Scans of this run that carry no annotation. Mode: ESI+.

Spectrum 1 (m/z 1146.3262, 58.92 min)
High [above 50% of base peak]: 1112.345
Mid [15-50%]: 355.007; 356.037; 429.076; 430.121; 1111.707
Low [below 15%]: 249.032; 267.027; 280.988; 282.034; 326.121; 341.016; 342.073; 371.141; 372.145; 445.199; 445.958; 503.158; 504.180; 577.222; 652.281; 874.270; 1096.256; 1110.622

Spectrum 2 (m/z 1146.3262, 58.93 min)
High [above 50% of base peak]: 1111.235
Mid [15-50%]: 355.052; 429.116
Low [below 15%]: 266.949; 281.049; 324.994; 340.994; 371.091; 415.149; 445.145; 503.120; 577.214; 651.089; 873.041; 1095.227; 1109.997

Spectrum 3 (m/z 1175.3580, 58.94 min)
High [above 50% of base peak]: 355.063; 429.196
Mid [15-50%]: 281.024; 340.983; 356.100; 357.024; 371.193; 430.070; 431.078; 445.145; 503.304; 1097.065; 1113.222
Low [below 15%]: 267.002; 282.120; 324.896; 342.058; 343.162; 372.266; 373.093; 414.915; 446.253; 447.161; 504.190; 505.177; 519.196; 873.929; 1157.814

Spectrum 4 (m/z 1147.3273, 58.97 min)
High [above 50% of base peak]: 1114.215
Mid [15-50%]: 357.156; 429.155
Low [below 15%]: 251.019; 267.035; 268.870; 281.071; 282.083; 283.080; 341.070; 342.093; 343.183; 355.117; 356.179; 373.138; 430.130; 431.143; 432.193; 445.158; 447.098; 503.200; 504.190; 505.210; 506.152; 520.277; 1111.616; 1113.075; 1115.021

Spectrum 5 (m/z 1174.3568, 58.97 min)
High [above 50% of base peak]: 354.999; 429.111; 430.042; 1112.059
Mid [15-50%]: 280.936; 340.968; 355.975; 371.100; 503.122
Low [below 15%]: 252.019; 266.912; 282.065; 295.024; 325.048; 326.983; 342.012; 369.113; 431.315; 445.091; 446.205; 504.150; 520.044; 577.086; 650.393; 651.267; 667.339; 890.318; 1096.321

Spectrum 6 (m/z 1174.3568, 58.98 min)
High [above 50% of base peak]: 355.047; 429.100
Mid [15-50%]: 281.059; 341.026; 371.101; 445.146; 503.274; 1111.349
Low [below 15%]: 249.015; 250.956; 267.091; 296.986; 325.091; 327.160; 355.852; 369.086; 415.118; 519.228; 576.842; 650.304; 651.161; 762.794; 873.299; 935.627; 1094.934; 1109.811

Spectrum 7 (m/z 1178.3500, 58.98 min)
High [above 50% of base peak]: 281.097; 342.118; 355.010; 356.190; 357.154; 429.091; 430.199; 431.174; 432.139; 1115.348
Mid [15-50%]: 253.956; 283.197; 327.019; 341.096; 343.015; 344.109; 371.176; 372.057; 373.274; 445.984; 447.184; 448.260; 504.222; 505.089; 506.214; 657.049; 1099.485; 1114.498

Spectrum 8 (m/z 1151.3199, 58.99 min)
High [above 50% of base peak]: 1116.291
Mid [15-50%]: 357.056; 431.093; 1115.615
Low [below 15%]: 281.068; 282.079; 283.013; 342.057; 343.007; 344.089; 355.047; 356.108; 358.085; 359.040; 371.131; 372.161; 429.134; 430.147; 432.044; 433.123; 434.132; 503.195; 504.180; 505.164; 506.150; 1100.275; 1114.652

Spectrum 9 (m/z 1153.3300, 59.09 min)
High [above 50% of base peak]: 1118.370

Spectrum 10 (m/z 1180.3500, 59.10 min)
High [above 50% of base peak]: 357.100; 431.118; 432.166; 1117.238
Mid [15-50%]: 269.214; 281.117; 282.081; 283.045; 342.175; 343.114; 344.033; 355.194; 356.036; 358.153; 371.304; 373.225; 374.161; 429.137; 430.092; 433.230; 446.297; 448.118; 448.961; 504.348; 506.304; 507.290; 1162.816
Low [below 15%]: 376.160

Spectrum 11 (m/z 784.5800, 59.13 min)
High [above 50% of base peak]: 725.556
Low [below 15%]: 184.024; 601.599; 724.900; 726.273

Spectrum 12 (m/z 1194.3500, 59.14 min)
High [above 50% of base peak]: 684.709; 749.433; 828.618; 1106.085; 1113.138; 1135.233; 1159.448; 1175.843; 1177.950; 1179.209
Mid [15-50%]: 417.134; 431.016; 447.336; 506.522; 563.301; 650.820; 681.824; 722.959; 735.890; 769.768; 784.883; 834.564; 898.245; 944.470; 1046.238; 1121.993; 1134.077; 1176.487

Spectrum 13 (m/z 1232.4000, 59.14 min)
High [above 50% of base peak]: 1214.448
Mid [15-50%]: 489.047; 876.006; 884.521; 1215.071; 1215.889
Low [below 15%]: 619.682; 835.088; 948.260; 1195.997

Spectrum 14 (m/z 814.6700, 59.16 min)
High [above 50% of base peak]: 184.073
Mid [15-50%]: 185.077
Low [below 15%]: 125.000; 186.078

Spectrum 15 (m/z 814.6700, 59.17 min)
High [above 50% of base peak]: 184.035
Mid [15-50%]: 185.016
Low [below 15%]: 186.021; 629.632; 673.587; 754.650; 755.579; 756.612; 771.535; 795.759; 796.745; 814.680

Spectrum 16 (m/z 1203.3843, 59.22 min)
High [above 50% of base peak]: 355.264; 798.125; 894.959; 982.221; 984.604; 1144.364; 1172.874; 1185.977; 1187.141
Mid [15-50%]: 292.222; 431.344; 489.246; 504.434; 762.801; 784.696; 810.786; 815.416; 827.874; 887.046; 926.204; 976.670; 1043.143; 1061.744; 1084.688; 1105.831; 1142.893; 1145.577; 1161.105

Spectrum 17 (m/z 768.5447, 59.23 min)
High [above 50% of base peak]: 627.604; 709.555
Mid [15-50%]: 725.566
Low [below 15%]: 184.031; 628.396; 708.640; 710.219

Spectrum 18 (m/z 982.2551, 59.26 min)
High [above 50% of base peak]: 281.035; 355.012; 371.079; 429.085; 445.087
Mid [15-50%]: 267.038; 325.022; 341.014; 503.094; 519.180
Low [below 15%]: 221.095; 248.972; 250.967; 265.081; 282.994; 297.044; 299.084; 356.062; 414.991; 430.047; 505.153; 594.965; 784.696; 835.706; 920.921; 922.867; 963.989; 964.908

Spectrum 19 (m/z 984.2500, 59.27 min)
High [above 50% of base peak]: 281.175; 355.085; 371.129; 445.143; 446.169
Mid [15-50%]: 265.049; 268.011; 282.051; 327.046; 341.119; 342.084; 356.111; 357.167; 372.140; 373.228; 429.113; 430.175; 431.236; 447.170; 519.247
Low [below 15%]: 251.053; 283.060; 299.036; 520.242; 711.197; 777.613; 837.967; 965.913

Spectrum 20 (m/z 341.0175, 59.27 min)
High [above 50% of base peak]: 324.987; 341.018
Low [below 15%]: 91.058

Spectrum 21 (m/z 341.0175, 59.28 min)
High [above 50% of base peak]: 324.992
Mid [15-50%]: 323.327
Low [below 15%]: 97.108; 123.117; 179.152; 209.258; 227.035; 249.265; 257.267; 266.212; 267.176; 280.322; 281.261; 285.179; 295.316; 298.262; 299.265; 304.335; 305.341; 322.313; 324.188; 326.039

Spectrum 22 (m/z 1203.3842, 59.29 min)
High [above 50% of base peak]: 1185.437
Mid [15-50%]: 281.124; 627.456; 629.200; 742.759; 757.809; 761.447; 781.789; 784.730; 807.812; 810.743; 812.931; 833.572; 834.937; 840.315; 889.794; 913.590; 943.007; 1002.046; 1014.814; 1028.689; 1040.942; 1072.129; 1074.141; 1109.685; 1119.364; 1167.182; 1186.186

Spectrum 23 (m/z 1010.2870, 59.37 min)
High [above 50% of base peak]: 355.124; 371.020; 445.237; 729.535; 992.164
Mid [15-50%]: 280.985; 341.040; 414.997; 429.204; 447.291; 449.303; 563.131; 565.079; 609.715; 634.437; 639.564; 705.712; 788.768; 834.936; 934.653; 946.968; 948.988; 949.802; 954.713; 974.072; 992.891; 993.735
Low [below 15%]: 782.374

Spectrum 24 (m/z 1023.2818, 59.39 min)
High [above 50% of base peak]: 935.676; 1007.117
Mid [15-50%]: 402.238; 429.161; 526.038; 551.822; 696.786; 732.604; 740.907; 773.924; 784.638; 817.104; 836.752; 850.637; 859.320; 862.862; 894.475; 905.754; 934.711; 936.805; 951.724; 962.157; 964.225; 966.507; 967.359; 992.230; 1006.327; 1014.813

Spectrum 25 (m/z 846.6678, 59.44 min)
High [above 50% of base peak]: 661.619; 705.601; 787.655
Mid [15-50%]: 183.983; 786.613; 788.610; 828.739
Low [below 15%]: 562.269; 564.283; 575.582; 605.634; 659.567; 660.634; 662.767; 663.605; 667.167; 704.609; 706.573; 723.565; 748.672; 783.550; 801.798; 802.666; 803.576; 810.735; 811.679; 812.528; 829.773

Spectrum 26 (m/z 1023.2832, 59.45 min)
High [above 50% of base peak]: 934.765; 1005.804
Mid [15-50%]: 286.057; 437.356; 587.634; 604.600; 608.003; 634.715; 703.571; 730.556; 743.755; 773.632; 785.470; 795.720; 813.512; 828.234; 830.637; 840.791; 861.756; 891.823; 893.732; 905.515; 934.097; 963.563; 977.757; 987.833; 993.314; 1004.759

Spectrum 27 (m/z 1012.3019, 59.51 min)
High [above 50% of base peak]: 956.683; 963.260
Mid [15-50%]: 281.040; 355.062; 429.108; 503.083; 955.616; 977.444; 993.937
Low [below 15%]: 250.989; 265.000; 267.029; 340.982; 371.090; 445.205; 446.242; 651.386; 696.393; 834.892; 900.516; 952.832; 953.759; 957.812; 962.590; 970.422; 976.749; 994.924; 998.927

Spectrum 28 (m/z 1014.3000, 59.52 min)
High [above 50% of base peak]: 429.081; 965.150; 979.328
Mid [15-50%]: 265.011; 281.060; 342.059; 355.064; 357.116; 371.083; 430.105; 431.104; 445.248; 503.137; 504.221; 505.145; 519.190; 810.653; 964.482; 995.896; 996.885
Low [below 15%]: 341.120; 356.119; 378.103; 446.143; 521.685; 925.945; 957.964; 963.422

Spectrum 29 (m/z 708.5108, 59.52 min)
High [above 50% of base peak]: 495.266; 551.328; 607.391
Mid [15-50%]: 184.073
Low [below 15%]: 185.077; 439.203; 663.454

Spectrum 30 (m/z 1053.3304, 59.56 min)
High [above 50% of base peak]: 281.029; 355.088; 429.163; 1035.677; 1036.795
Mid [15-50%]: 341.023; 415.211; 476.809; 491.195; 503.265; 626.692; 698.278; 784.382; 786.310; 812.727; 833.844; 853.851; 959.109; 993.718; 1009.737; 1037.637
Low [below 15%]: 249.031; 403.151; 448.366; 635.388; 694.558; 966.215; 1027.097

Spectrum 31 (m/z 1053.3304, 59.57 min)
High [above 50% of base peak]: 311.313; 623.989; 714.116; 994.880; 1007.205; 1017.043; 1034.953
Mid [15-50%]: 429.143; 504.326; 695.195; 713.064; 753.757; 768.756; 786.213; 793.836; 811.748; 837.040; 838.278; 896.503; 897.278; 952.267; 956.632; 976.502; 993.233; 993.933; 999.053; 1010.263; 1035.891

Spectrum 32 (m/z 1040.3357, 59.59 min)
High [above 50% of base peak]: 281.003; 355.028; 429.126; 502.998
Mid [15-50%]: 266.991; 340.970; 371.080; 445.141; 963.321; 977.337
Low [below 15%]: 236.989; 295.176; 324.971; 326.970; 330.256; 415.156; 503.976; 519.160; 589.398; 593.240; 651.145; 725.166; 740.576; 755.397; 835.843; 845.206; 947.195; 976.399

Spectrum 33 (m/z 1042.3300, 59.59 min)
High [above 50% of base peak]: 355.116; 429.036; 503.111; 505.106; 965.199
Mid [15-50%]: 266.961; 281.044; 283.047; 340.985; 342.049; 356.181; 370.867; 430.180; 431.086; 504.184; 979.348
Low [below 15%]: 282.071; 343.055; 357.148; 372.228; 416.040; 445.166; 447.191; 489.141; 725.643; 727.216; 909.737; 977.771

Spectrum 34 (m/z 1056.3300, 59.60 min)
High [above 50% of base peak]: 433.241; 789.807; 1039.051
Mid [15-50%]: 266.950; 280.981; 355.121; 469.176; 551.131; 728.289; 772.262; 789.112; 824.851; 849.176; 888.760; 893.663; 967.944; 996.816; 1010.658; 1011.702
Low [below 15%]: 221.106; 356.046; 416.104; 505.272; 743.704

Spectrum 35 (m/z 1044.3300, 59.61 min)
High [above 50% of base peak]: 355.086; 431.122; 505.220; 967.139
Mid [15-50%]: 266.907; 280.956; 282.076; 283.136; 286.864; 341.086; 343.061; 356.061; 357.114; 358.244; 359.133; 373.125; 430.061; 432.139; 433.041; 447.466; 503.141; 504.580; 506.197; 507.016; 728.760; 859.931; 980.271; 981.203

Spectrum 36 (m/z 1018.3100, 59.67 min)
High [above 50% of base peak]: 1018.281
Low [below 15%]: 1017.394

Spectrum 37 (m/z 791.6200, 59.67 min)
High [above 50% of base peak]: 184.073
Mid [15-50%]: 185.077; 186.078
Low [below 15%]: 125.000; 187.081

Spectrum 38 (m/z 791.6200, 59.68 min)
High [above 50% of base peak]: 184.002
Mid [15-50%]: 184.983; 185.984
Low [below 15%]: 187.080; 606.572; 649.665; 650.584; 732.708; 747.652; 748.648; 773.773

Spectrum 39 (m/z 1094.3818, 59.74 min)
High [above 50% of base peak]: 1075.886; 1077.123
Mid [15-50%]: 454.199; 574.110; 606.649; 701.664; 770.339; 810.785; 811.590; 835.891; 838.787; 923.626; 930.779; 958.778; 963.887; 977.398; 984.473; 991.259; 1003.989; 1007.311; 1020.062; 1030.986; 1035.065; 1036.086; 1050.009; 1050.926; 1052.198; 1062.021

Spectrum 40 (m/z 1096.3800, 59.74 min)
High [above 50% of base peak]: 1078.080; 1078.890
Mid [15-50%]: 309.197; 469.236; 481.425; 510.726; 521.333; 539.216; 543.237; 547.518; 598.622; 653.590; 686.908; 703.793; 706.475; 763.645; 773.222; 783.795; 787.144; 840.647; 938.607; 960.668; 964.732; 1009.654; 1020.739; 1032.909; 1036.074; 1076.896

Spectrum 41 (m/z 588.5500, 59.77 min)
High [above 50% of base peak]: 262.253
Mid [15-50%]: 280.264
Low [below 15%]: 100.113; 137.048; 159.943; 200.971; 213.748; 250.253; 319.695; 396.317; 509.381

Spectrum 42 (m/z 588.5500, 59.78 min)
High [above 50% of base peak]: 262.202; 553.532; 570.583; 571.483
Mid [15-50%]: 313.216; 314.216; 315.237
Low [below 15%]: 250.254; 280.309; 326.341; 525.425; 528.443; 529.342; 552.685; 558.516; 572.487

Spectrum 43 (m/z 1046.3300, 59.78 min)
High [above 50% of base peak]: 344.143; 355.178; 357.108; 433.275; 504.204; 969.183; 983.407; 1029.040
Mid [15-50%]: 282.124; 328.053; 347.125; 356.069; 359.051; 373.224; 385.332; 431.159; 434.164; 447.224; 448.101; 449.259; 507.191; 508.199; 524.245; 579.986; 948.247; 969.986; 987.020; 1028.017

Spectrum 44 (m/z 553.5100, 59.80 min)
High [above 50% of base peak]: 239.186; 240.182
Low [below 15%]: 123.045; 124.057; 125.052; 137.057; 138.093; 139.073; 151.064; 165.081; 166.122; 221.156; 222.233; 241.193

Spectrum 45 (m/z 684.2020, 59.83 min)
High [above 50% of base peak]: 341.018; 355.070; 359.029
Mid [15-50%]: 149.045; 221.084; 225.043; 239.095; 285.010; 299.062; 429.089
Low [below 15%]: 147.066; 167.055; 207.032; 223.064; 266.999; 281.051; 295.103; 324.986; 342.998; 400.985; 415.037; 418.996; 475.003

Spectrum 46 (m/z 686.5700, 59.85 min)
High [above 50% of base peak]: 221.084; 341.018; 343.016; 355.070; 357.068; 359.029; 360.029; 361.026; 431.087
Mid [15-50%]: 149.045; 222.085; 223.080; 225.043; 239.095; 285.010; 299.062; 341.306; 342.019; 356.071; 429.089; 430.090
Low [below 15%]: 226.043; 227.039; 281.051; 287.007; 301.059; 402.983; 477.002

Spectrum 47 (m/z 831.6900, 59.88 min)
High [above 50% of base peak]: 184.022
Mid [15-50%]: 446.344; 447.319; 813.710
Low [below 15%]: 385.229; 386.223; 690.612; 771.661; 772.543; 773.529; 787.597; 812.804

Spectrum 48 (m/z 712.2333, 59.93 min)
High [above 50% of base peak]: 266.284
Mid [15-50%]: 294.316
Low [below 15%]: 117.085; 146.985; 184.072; 199.857; 200.895; 233.054; 354.005; 397.868; 408.748; 510.857; 544.763; 702.712

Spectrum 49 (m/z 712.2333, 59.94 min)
High [above 50% of base peak]: 266.194; 294.325; 429.114; 592.994
Mid [15-50%]: 354.989; 503.103; 653.433; 666.637; 667.446; 693.709; 694.817
Low [below 15%]: 184.022; 262.175; 293.217; 371.104; 419.239; 428.445; 429.886; 456.275; 468.195; 533.176; 540.201; 558.753; 587.527; 591.494; 593.805; 613.687; 614.636

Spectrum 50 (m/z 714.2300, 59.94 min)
High [above 50% of base peak]: 267.309; 431.192; 595.208; 696.668
Mid [15-50%]: 169.035; 221.073; 266.187; 309.206; 335.315; 345.242; 375.164; 378.257; 428.976; 447.254; 505.183; 583.490; 616.458; 625.783; 642.629; 655.508; 697.571
Low [below 15%]: 283.197; 293.322; 328.408; 356.107; 526.427; 650.548; 653.138

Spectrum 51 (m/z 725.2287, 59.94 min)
High [above 50% of base peak]: 146.982
Mid [15-50%]: 164.007; 542.493; 579.533; 601.517
Low [below 15%]: 120.966; 156.894; 157.830; 228.003; 258.266; 362.282; 436.409; 442.146; 479.050; 546.419; 600.570; 605.256; 605.548; 624.390; 630.328; 674.268

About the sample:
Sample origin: Mus musculus
Instrument: LTQ Orbitrap Velos
Preparation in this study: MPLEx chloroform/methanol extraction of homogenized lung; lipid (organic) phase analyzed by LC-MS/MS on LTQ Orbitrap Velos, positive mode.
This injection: time: 1 days; material: lung; method: lipidomics LC-MS/MS positive mode, LTQ Orbitrap Velos
Project: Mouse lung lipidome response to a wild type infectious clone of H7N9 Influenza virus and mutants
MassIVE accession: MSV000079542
